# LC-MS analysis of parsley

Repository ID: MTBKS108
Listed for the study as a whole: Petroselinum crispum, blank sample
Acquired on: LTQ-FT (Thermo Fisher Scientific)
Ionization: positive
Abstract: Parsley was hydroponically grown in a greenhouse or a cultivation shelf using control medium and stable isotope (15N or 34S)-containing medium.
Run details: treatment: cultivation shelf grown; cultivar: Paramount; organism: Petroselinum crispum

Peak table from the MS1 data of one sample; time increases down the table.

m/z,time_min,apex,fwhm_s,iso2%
878.2299,30.71,8.1e4,13,-
863.2725,30.71,6.5e4,14,-
281.1592,30.71,5.2e4,30,-
395.1543,30.71,3.7e4,13,-
204.0864,30.71,3.4e4,34,-
614.7394,30.71,2.6e4,36,-
303.0833,30.71,2.6e4,21,-
321.0813,30.75,2.3e5,34,-
889.3208,30.75,1.3e5,10,-
751.2486,30.75,1.3e5,14,-
906.3432,30.75,5.7e4,10,-
677.1770,30.75,5.7e4,25,-
458.2224,30.75,4.7e4,17,-
847.3004,30.75,4.2e4,16,-
435.1469,30.75,3.7e4,34,-
512.0816,30.75,2.9e4,34,-
575.2171,30.75,2.8e4,13,-
967.4160,30.89,3.1e4,55,-
358.2069,30.89,2.7e4,31,-
631.2564,30.93,1.9e5,18,-
593.3009,30.93,1.7e5,14,-
319.1360,30.93,1.6e5,35,-
615.2829,30.93,5.9e4,18,-
350.0653,30.93,4.7e4,18,-
843.0992,30.93,3.5e4,34,-
480.1714,30.93,3.2e4,34,-
763.2280,30.97,1.2e5,18,-
747.2649,30.97,7.1e4,25,-
614.2921,30.97,5.8e4,26,-
762.2214,30.97,4.9e4,18,-
731.2929,30.97,3.7e4,25,-
386.2012,30.97,3.3e4,18,-
747.0899,30.97,2.8e4,47,-
547.2584,30.97,2.5e4,14,-
414.1681,31.02,8.2e4,34,-
962.2438,31.02,4.1e4,87,-
519.2120,31.02,3.7e4,65,-
516.9751,31.02,3.1e4,51,-
750.2062,31.02,3.0e4,58,-
1124.1049,31.02,2.9e4,26,-
677.0230,31.02,2.7e4,81,-
1127.6459,31.02,2.5e4,34,-
528.1715,31.07,3.1e4,15,-
452.1229,31.07,2.8e4,31,-
341.0969,31.07,2.8e4,34,-
959.6804,31.07,2.4e4,158,-
238.0707,31.07,2.2e4,33,-
465.1391,31.13,1.3e5,15,-
429.1961,31.13,1.2e5,18,-
474.2540,31.17,2.2e5,18,-
467.1522,31.17,2.1e5,18,-
451.1775,31.17,7.4e4,15,-
504.2063,31.17,6.5e4,15,-
303.0849,31.17,3.5e4,15,-
469.2266,31.17,2.4e4,18,-
411.1126,31.22,5.1e4,27,-
456.1434,31.22,3.6e4,33,-
488.1977,31.22,3.3e4,31,-
425.0924,31.27,1.2e5,17,-
502.1761,31.27,9.5e4,17,-
485.1507,31.27,4.1e4,17,-
523.1044,31.27,2.2e4,17,-
623.1816,31.45,6.3e4,15,-
413.2013,31.45,5.2e4,28,-
309.1179,31.45,4.7e4,35,-
347.0735,31.45,3.1e4,31,-
476.1584,31.45,2.7e4,17,-
339.2008,31.45,2.4e4,59,-
326.1442,31.51,9.6e4,35,-
410.1651,31.51,6.6e4,22,-
323.1696,31.51,2.3e4,18,-
249.0603,31.51,2.2e4,39,-
624.1933,31.57,5.7e4,26,-
392.1481,31.65,9.5e4,37,-
540.2102,31.65,3.0e4,21,-
515.2330,31.65,2.3e4,33,-
477.1235,31.70,9.1e4,16,-
375.1276,31.70,5.4e4,42,-
474.1720,31.76,5.9e4,19,-
695.2358,31.76,2.2e4,27,-
407.0951,31.83,9.6e4,20,-
629.1707,31.83,8.4e4,31,-
386.1654,31.83,7.6e4,38,-
414.1961,31.83,4.9e4,20,-
353.1460,31.83,4.3e4,33,-
672.3088,31.83,3.9e4,13,-
655.2793,31.83,3.5e4,16,-
335.1343,31.83,3.2e4,33,-
206.0445,31.91,6.5e4,34,-
384.1863,31.91,3.9e4,28,-
457.2280,31.91,3.2e4,28,-
481.2189,31.97,6.9e4,34,-
468.2075,31.97,6.5e4,39,-
433.1705,31.97,5.5e4,42,-
489.1351,31.97,2.4e4,34,-
370.1707,32.03,3.8e4,41,-
415.1596,32.03,2.2e4,30,-
369.1522,32.12,1.3e5,25,-
724.3020,32.12,4.8e4,10,-
378.1389,32.12,4.7e4,36,-
185.1170,32.12,4.3e4,20,-
447.0940,32.12,4.3e4,30,-
843.0960,32.12,2.7e4,26,-
509.2245,32.12,2.6e4,17,-
400.0806,32.12,2.2e4,14,-
746.2429,32.15,6.7e4,13,-
797.3398,32.15,2.9e4,17,-
329.1592,32.15,2.6e4,13,-
356.1549,32.15,2.6e4,29,-
339.1281,32.20,3.3e4,35,-
525.2163,32.25,7.4e4,30,-
611.1599,32.33,5.6e4,20,-
520.1655,32.33,5.5e4,27,-
442.1917,32.49,1.1e5,31,-
339.0918,32.49,1.0e5,37,-
354.1180,32.49,8.6e4,25,-
471.2078,32.57,1.7e5,30,-
413.2015,32.57,1.3e5,25,-
430.2279,32.57,6.4e4,20,-
527.2325,32.57,4.7e4,43,-
321.0817,32.57,3.0e4,31,-
378.1748,32.57,2.8e4,25,-
281.0990,32.57,2.7e4,23,-
361.1483,32.66,5.4e4,31,-
676.7449,32.75,7.2e4,17,-
281.1593,32.75,6.1e4,28,-
676.3418,32.75,4.3e4,17,-
564.1210,32.75,4.3e4,25,-
481.1933,32.79,5.5e4,29,-
386.2020,32.79,5.2e4,25,-
519.2117,32.79,4.9e4,139,-
498.2473,32.79,3.8e4,17,-
639.2099,32.84,1.8e5,30,-
694.3107,32.84,1.3e5,11,-
539.1606,32.84,1.3e5,33,-
479.1028,32.84,1.2e5,30,-
670.1396,32.84,1.1e5,33,-
925.3394,32.84,1.1e5,14,-
978.2473,32.84,9.5e4,14,-
599.2184,32.84,8.8e4,30,-
307.1682,32.84,5.7e4,25,-
644.1857,32.84,5.4e4,14,-
290.0867,32.84,4.7e4,33,-
964.8253,32.84,4.3e4,87,-
641.1813,32.84,4.2e4,26,-
967.4057,32.84,3.6e4,11,-
438.1959,32.84,3.3e4,22,-
673.2224,32.84,3.2e4,27,-
461.0929,32.84,3.0e4,27,-
273.0971,32.84,2.3e4,30,-
497.1139,32.88,2.0e5,33,-
249.0603,32.88,1.7e5,41,-
354.1755,32.88,1.4e5,38,-
331.0996,32.88,1.1e5,33,-
231.0498,32.88,9.8e4,33,-
671.1460,32.88,8.7e4,30,-
949.2968,32.88,7.4e4,33,-
942.3652,32.88,5.0e4,11,-
786.1629,32.88,4.9e4,45,-
379.0811,32.88,4.2e4,35,-
516.9731,32.88,4.1e4,218,-
659.1934,32.88,3.3e4,33,-
529.2508,32.88,3.3e4,28,-
563.9536,32.88,3.1e4,22,-
947.3129,32.88,2.8e4,33,-
655.2843,32.88,2.8e4,23,-
503.1863,32.94,9.1e4,22,-
614.3132,32.94,5.4e4,30,-
403.0552,32.94,3.3e4,35,-
1122.3543,32.94,2.5e4,46,-
664.3026,32.98,8.2e4,11,-
648.2794,32.98,7.4e4,17,-
372.1274,32.98,4.6e4,23,-
366.2119,32.98,4.3e4,24,-
485.2222,32.98,4.2e4,21,-
674.3212,32.98,3.3e4,20,-
518.4630,32.98,2.3e4,129,-
331.1753,33.03,2.2e4,17,-
405.1752,33.08,2.5e4,35,-
677.0178,33.08,2.4e4,28,-
963.2974,33.13,3.8e4,30,-
452.1951,33.19,7.3e4,19,-
404.0632,33.19,5.6e4,33,-
967.4204,33.19,3.8e4,30,-
481.1344,33.19,2.9e4,43,-
612.6446,33.19,2.7e4,42,-
609.2384,33.25,1.8e5,29,-
741.2814,33.25,8.0e4,22,-
614.2816,33.25,5.4e4,31,-
750.2077,33.25,3.6e4,33,-
626.2635,33.25,3.0e4,24,-
671.2765,33.25,2.4e4,19,-
455.1500,33.25,2.3e4,19,-
563.8326,33.25,2.2e4,54,-
325.1854,33.29,1.0e5,22,-
513.2075,33.29,9.2e4,15,-
471.1264,33.29,8.4e4,17,-
882.3597,33.29,7.8e4,14,-
380.1915,33.29,2.4e4,28,-
471.2428,33.34,6.0e4,34,-
638.2648,33.34,5.0e4,15,-
301.1280,33.34,4.5e4,18,-
559.1862,33.34,4.4e4,20,-
339.1281,33.42,1.1e5,28,-
356.1548,33.42,7.5e4,40,-
377.0850,33.42,6.4e4,24,-
505.2170,33.42,5.8e4,14,-
318.1547,33.42,5.6e4,25,-
488.2699,33.42,4.0e4,28,-
384.1861,33.42,3.6e4,20,-
460.2389,33.42,2.9e4,51,-
361.1095,33.42,2.2e4,30,-
489.1367,33.57,1.0e5,32,-
188.0704,33.65,1.4e5,23,-
593.1977,33.65,1.1e5,18,-
567.2551,33.65,5.6e4,18,-
551.2585,33.65,2.6e4,23,-
687.3341,33.72,2.3e5,19,-
585.2654,33.72,1.4e5,14,-
543.2185,33.72,1.1e5,33,-
473.1632,33.72,4.8e4,36,-
398.2022,33.72,4.8e4,23,-
553.2756,33.72,4.5e4,23,-
415.1596,33.80,1.4e5,32,-
500.2702,33.80,4.1e4,23,-
397.1492,33.80,3.1e4,28,-
1105.6749,33.80,2.6e4,48,-
573.2655,33.88,1.2e5,27,-
337.1488,33.95,1.2e5,27,-
485.2058,33.95,3.9e4,26,-
389.1071,34.03,7.4e4,18,-
859.3072,34.03,5.4e4,18,-
427.2171,34.03,5.3e4,20,-
367.1221,34.03,4.1e4,16,-
577.1526,34.03,2.7e4,23,-
379.1597,34.10,2.3e4,55,-
422.0873,34.14,4.5e4,29,-
562.9520,34.14,4.3e4,125,-
356.2267,34.14,2.4e4,40,-
321.0814,34.19,1.4e5,34,-
582.7881,34.19,1.2e5,13,-
582.5365,34.19,7.4e4,13,-
911.3200,34.19,6.4e4,26,-
492.2069,34.19,4.9e4,31,-
868.2253,34.19,4.2e4,22,-
429.1383,34.19,3.9e4,36,-
959.6704,34.19,3.4e4,28,-
677.0236,34.19,3.3e4,84,-
619.2052,34.19,2.5e4,17,-
900.3700,34.19,2.5e4,20,-
683.2750,34.22,2.2e5,20,13
454.2284,34.22,1.1e5,24,-
485.1061,34.22,1.0e5,31,-
579.1916,34.22,8.9e4,20,-
853.2698,34.22,5.8e4,22,-
471.1329,34.22,4.5e4,20,-
711.2273,34.22,4.4e4,16,-
962.2452,34.22,4.2e4,165,-
805.3715,34.22,3.6e4,18,-
204.0867,34.22,3.1e4,46,-
803.2875,34.22,2.9e4,16,-
815.3205,34.26,4.5e4,13,-
419.1920,34.26,3.9e4,27,-
614.7418,34.26,3.8e4,83,-
437.2021,34.26,3.7e4,16,-
1120.6125,34.26,3.4e4,25,-
625.1761,34.31,2.0e5,18,-
822.3974,34.31,3.9e4,25,-
627.1569,34.31,3.7e4,16,-
747.0835,34.31,3.6e4,28,-
737.3423,34.36,2.2e5,18,-
759.3258,34.36,1.7e5,18,-
265.0916,34.36,1.6e5,18,-
433.1701,34.36,1.6e5,33,-
414.2330,34.36,1.5e5,34,-
869.3850,34.36,1.3e5,12,-
765.3032,34.36,1.3e5,12,-
790.2535,34.36,1.1e5,25,-
761.2992,34.36,1.0e5,18,-
471.2430,34.36,1.0e5,18,-
580.2218,34.36,9.8e4,18,-
948.3825,34.36,9.5e4,14,-
734.3820,34.36,8.4e4,12,-
237.1332,34.36,7.8e4,25,-
572.2322,34.36,6.7e4,14,-
396.1351,34.36,5.6e4,25,-
259.0810,34.36,5.6e4,25,-
388.1485,34.36,5.3e4,18,-
906.3512,34.36,4.7e4,14,-
940.9051,34.36,4.4e4,12,-
749.3213,34.36,4.4e4,16,-
612.6453,34.36,4.4e4,73,-
675.7552,34.36,3.7e4,46,-
400.1810,34.36,3.6e4,28,-
428.2125,34.36,3.6e4,32,-
560.3221,34.36,3.3e4,100,-
1124.1132,34.36,3.2e4,18,-
933.9122,34.36,2.8e4,12,-
518.8372,34.36,2.4e4,64,-
699.3419,34.40,2.1e5,16,-
407.1309,34.40,2.0e5,33,-
366.2120,34.40,2.0e5,19,-
605.3014,34.40,2.0e5,18,-
764.2999,34.40,1.0e5,12,-
1122.5467,34.40,9.8e4,12,-
391.1572,34.40,8.2e4,33,-
427.1443,34.40,7.5e4,20,-
483.2174,34.40,6.5e4,18,-
394.2434,34.40,5.1e4,25,-
1158.4278,34.40,5.1e4,16,-
463.2184,34.40,4.7e4,12,-
387.1414,34.40,2.6e4,25,-
468.0916,34.40,2.6e4,25,-
481.2284,34.40,2.3e4,30,-
473.2597,34.40,2.3e4,15,-
410.2015,34.45,4.4e4,15,-
403.1963,34.45,4.2e4,15,-
436.1802,34.51,4.2e4,13,-
665.2230,34.51,4.1e4,15,-
803.2234,34.51,3.7e4,29,-
686.2861,34.57,1.3e5,16,-
452.1936,34.57,1.2e5,14,-
495.2425,34.57,7.2e4,14,-
538.1975,34.57,6.4e4,22,-
512.2687,34.57,4.6e4,19,-
318.1180,34.64,1.5e5,35,-
483.2399,34.64,1.2e5,19,-
618.2026,34.64,6.8e4,28,-
339.0473,34.64,3.2e4,28,-
425.0941,34.64,2.4e4,28,-
323.0740,34.64,2.4e4,31,-
516.1973,34.72,3.1e4,28,-
425.0912,34.72,2.3e4,45,-
341.0859,34.81,4.5e4,23,-
405.2118,34.81,2.9e4,43,-
487.2032,34.89,3.6e4,19,-
531.2062,34.89,2.5e4,14,-
346.1486,34.89,2.3e4,28,-
351.1771,34.95,2.0e5,22,-
427.2171,34.95,1.7e5,17,-
666.3175,34.95,1.2e5,22,-
406.2428,34.95,1.2e5,17,-
642.2594,34.95,1.1e5,27,-
353.1958,34.95,1.1e5,17,-
363.1049,34.95,6.4e4,27,-
370.2067,34.95,5.9e4,22,-
710.1975,34.95,3.9e4,14,-
295.1751,34.95,3.1e4,17,-
347.1313,34.95,3.1e4,27,-
266.1498,34.95,2.9e4,27,-
347.1696,34.95,2.5e4,66,-
497.2211,35.00,3.3e4,17,-
377.1776,35.04,3.5e4,42,-
355.1957,35.04,3.4e4,27,-
372.2234,35.04,3.3e4,27,-
393.1524,35.04,2.6e4,33,-
387.0921,35.10,1.0e5,25,-
400.2539,35.10,7.1e4,27,-
667.2440,35.10,5.0e4,15,-
367.1595,35.10,4.0e4,32,-
454.2288,35.10,3.8e4,27,-
536.1600,35.10,3.8e4,23,-
525.2156,35.10,3.4e4,19,-
439.1804,35.10,3.4e4,17,-
356.2283,35.10,2.7e4,15,-
542.2449,35.10,2.3e4,37,-
580.1873,35.18,3.5e4,18,-
437.2018,35.18,3.4e4,20,-
934.2614,35.18,2.8e4,15,-
365.1369,35.26,1.2e5,30,-
433.1705,35.26,4.8e4,38,-
379.1600,35.26,3.5e4,23,-
357.1177,35.26,3.4e4,33,-
235.0744,35.26,2.4e4,25,-
479.2105,35.26,2.4e4,36,-
467.1536,35.34,1.2e5,37,-
444.2069,35.34,8.0e4,33,-
406.1707,35.34,7.9e4,24,-
450.1985,35.34,2.8e4,44,-
440.1481,35.41,2.2e5,29,-
661.2905,35.41,4.9e4,24,-
369.1650,35.41,4.4e4,20,-
439.2173,35.50,9.4e4,20,-
457.1111,35.50,5.3e4,31,-
483.2422,35.50,4.6e4,29,-
713.1505,35.50,4.3e4,24,-
524.2347,35.50,2.9e4,26,-
501.2168,35.50,2.6e4,20,-
778.3695,35.59,1.5e5,16,-
399.1648,35.59,1.0e5,23,-
295.1019,35.59,7.8e4,22,-
312.1651,35.59,6.7e4,26,-
381.1749,35.59,5.2e4,33,-
295.1386,35.59,5.1e4,26,-
426.2333,35.59,4.8e4,22,-
419.1309,35.59,4.8e4,16,-
325.0917,35.59,4.5e4,23,-
434.1999,35.59,3.8e4,31,-
304.1396,35.59,3.4e4,24,-
441.1978,35.59,2.9e4,20,-
